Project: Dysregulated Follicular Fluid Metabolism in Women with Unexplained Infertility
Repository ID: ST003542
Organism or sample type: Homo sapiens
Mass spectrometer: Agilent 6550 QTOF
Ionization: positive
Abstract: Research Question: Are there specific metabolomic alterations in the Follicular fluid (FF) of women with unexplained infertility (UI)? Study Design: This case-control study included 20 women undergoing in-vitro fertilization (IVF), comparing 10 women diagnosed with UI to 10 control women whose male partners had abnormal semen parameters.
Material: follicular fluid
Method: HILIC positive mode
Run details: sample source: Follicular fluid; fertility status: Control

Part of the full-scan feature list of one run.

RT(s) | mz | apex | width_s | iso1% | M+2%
1038 | 285.2298 | 9.7e3 | 28 | 19 | -
1038 | 243.1830 | 9.4e3 | 28 | - | -
1038 | 224.1288 | 6.7e3 | 412 | - | -
1038 | 243.2030 | 6.6e3 | 35 | - | -
1038 | 233.1621 | 5.9e3 | 43 | - | -
1038 | 145.0885 | 5.5e3 | 32 | - | -
1038 | 429.1173 | 4.9e3 | 40 | - | -
1038 | 360.0946 | 4.7e3 | 40 | - | -
1038 | 495.1456 | 4.2e3 | 56 | - | -
1038 | 177.1365 | 4.1e3 | 53 | - | -
1038 | 275.2087 | 3.9e3 | 32 | - | -
1038 | 259.2130 | 3.6e3 | 20 | - | -
1038 | 419.2272 | 3.2e3 | 413 | - | -
1038 | 459.9689 | 2.6e3 | 40 | - | -
1038 | 211.1780 | 2.1e3 | 24 | - | -
1038 | 306.1130 | 2.1e3 | 43 | - | -
1038 | 289.1873 | 2.0e3 | 20 | - | -
1038 | 381.0785 | 2.0e3 | 31 | - | -
1038 | 479.0746 | 1.9e3 | 24 | - | -
1038 | 223.9743 | 1.9e3 | 24 | - | -
1038 | 379.1017 | 1.8e3 | 16 | - | -
1038 | 293.1141 | 1.6e3 | 28 | - | -
1042 | 185.1990 | 1.1e4 | 32 | - | -
1042 | 203.1517 | 9.2e3 | 45 | - | -
1042 | 134.0948 | 8.7e3 | 32 | - | -
1042 | 675.1705 | 8.5e3 | 47 | 37 | -
1042 | 432.1483 | 7.1e3 | 52 | 29 | -
1042 | 684.6073 | 6.7e3 | 24 | 48 | -
1042 | 362.1703 | 6.2e3 | 506 | 28 | -
1042 | 146.0943 | 5.9e3 | 28 | - | -
1042 | 245.1987 | 5.8e3 | 40 | - | -
1042 | 471.0882 | 5.2e3 | 52 | - | -
1042 | 433.2072 | 5.1e3 | 401 | - | -
1042 | 171.1836 | 4.8e3 | 32 | - | -
1042 | 343.1282 | 4.8e3 | 47 | - | -
1042 | 815.6933 | 4.4e3 | 49 | 64 | -
1042 | 205.0705 | 3.9e3 | 369 | - | -
1042 | 144.0789 | 3.9e3 | 36 | - | -
1042 | 674.1732 | 3.6e3 | 44 | - | -
1042 | 415.1014 | 3.6e3 | 40 | - | -
1042 | 403.1966 | 3.2e3 | 407 | - | -
1042 | 254.1402 | 3.2e3 | 444 | - | -
1042 | 335.1784 | 3.1e3 | 357 | - | -
1042 | 563.1371 | 3.1e3 | 24 | - | -
1042 | 231.1827 | 2.3e3 | 28 | - | -
1042 | 130.0631 | 2.3e3 | 94 | - | -
1042 | 431.1892 | 2.3e3 | 47 | - | -
1042 | 162.1253 | 2.2e3 | 16 | - | -
1042 | 319.0445 | 2.2e3 | 24 | - | -
1042 | 487.0756 | 2.1e3 | 20 | - | -
1042 | 468.1330 | 2.1e3 | 40 | - | -
1042 | 264.1038 | 2.1e3 | 47 | - | -
1042 | 157.1677 | 1.9e3 | 24 | - | -
1042 | 347.1380 | 1.8e3 | 167 | - | -
1047 | 421.2075 | 1.2e4 | 404 | - | -
1047 | 234.0747 | 1.0e4 | 70 | - | -
1047 | 252.1597 | 9.9e3 | 537 | 23 | -
1047 | 407.1924 | 7.9e3 | 404 | 21 | -
1047 | 469.1297 | 7.8e3 | 63 | - | -
1047 | 283.1923 | 7.3e3 | 36 | - | -
1047 | 712.6379 | 6.8e3 | 20 | 45 | -
1047 | 583.2290 | 5.8e3 | 49 | 33 | -
1047 | 462.1035 | 5.2e3 | 43 | - | -
1047 | 569.2132 | 4.9e3 | 56 | 32 | -
1047 | 435.2237 | 4.2e3 | 404 | - | -
1047 | 682.1592 | 3.2e3 | 32 | - | -
1047 | 738.6533 | 3.2e3 | 16 | - | -
1047 | 393.1161 | 3.1e3 | 32 | - | -
1047 | 405.0987 | 3.1e3 | 28 | - | -
1047 | 277.1109 | 2.9e3 | 60 | - | -
1047 | 255.0999 | 2.8e3 | 36 | - | -
1047 | 123.0535 | 2.6e3 | 158 | - | -
1047 | 154.1569 | 2.4e3 | 20 | - | -
1047 | 382.4114 | 2.4e3 | 24 | - | -
1047 | 387.1336 | 2.2e3 | 138 | - | -
1047 | 334.1412 | 1.9e3 | 43 | - | -
1047 | 504.2434 | 1.7e3 | 28 | - | -
1047 | 417.2115 | 1.7e3 | 39 | - | -
1051 | 463.1003 | 1.2e4 | 43 | 23 | -
1051 | 792.7001 | 1.1e4 | 21 | 47 | -
1051 | 766.6846 | 7.9e3 | 21 | 59 | -
1051 | 740.6686 | 7.2e3 | 21 | 47 | -
1051 | 419.0833 | 6.8e3 | 61 | 31 | -
1051 | 901.7182 | 6.8e3 | 16 | - | -
1051 | 818.7157 | 6.7e3 | 16 | 52 | -
1051 | 683.1569 | 5.1e3 | 36 | 39 | -
1051 | 754.6840 | 5.0e3 | 16 | - | -
1051 | 778.6845 | 3.7e3 | 16 | - | -
1051 | 124.0377 | 2.5e3 | 52 | - | -
1051 | 842.7037 | 2.2e3 | 16 | - | -
1051 | 202.1063 | 2.2e3 | 28 | - | -
1051 | 373.1183 | 2.0e3 | 20 | - | -
1051 | 303.1348 | 1.9e3 | 310 | - | -
1051 | 290.1193 | 1.8e3 | 43 | - | -
1054 | 806.7156 | 1.2e4 | 24 | 55 | -
1054 | 846.7465 | 1.2e4 | 20 | 57 | -
1054 | 768.6997 | 1.1e4 | 24 | 53 | -
1054 | 780.7000 | 1.1e4 | 21 | 52 | -
1054 | 903.7318 | 8.6e3 | 20 | 59 | -
1054 | 832.7306 | 5.0e3 | 20 | - | -
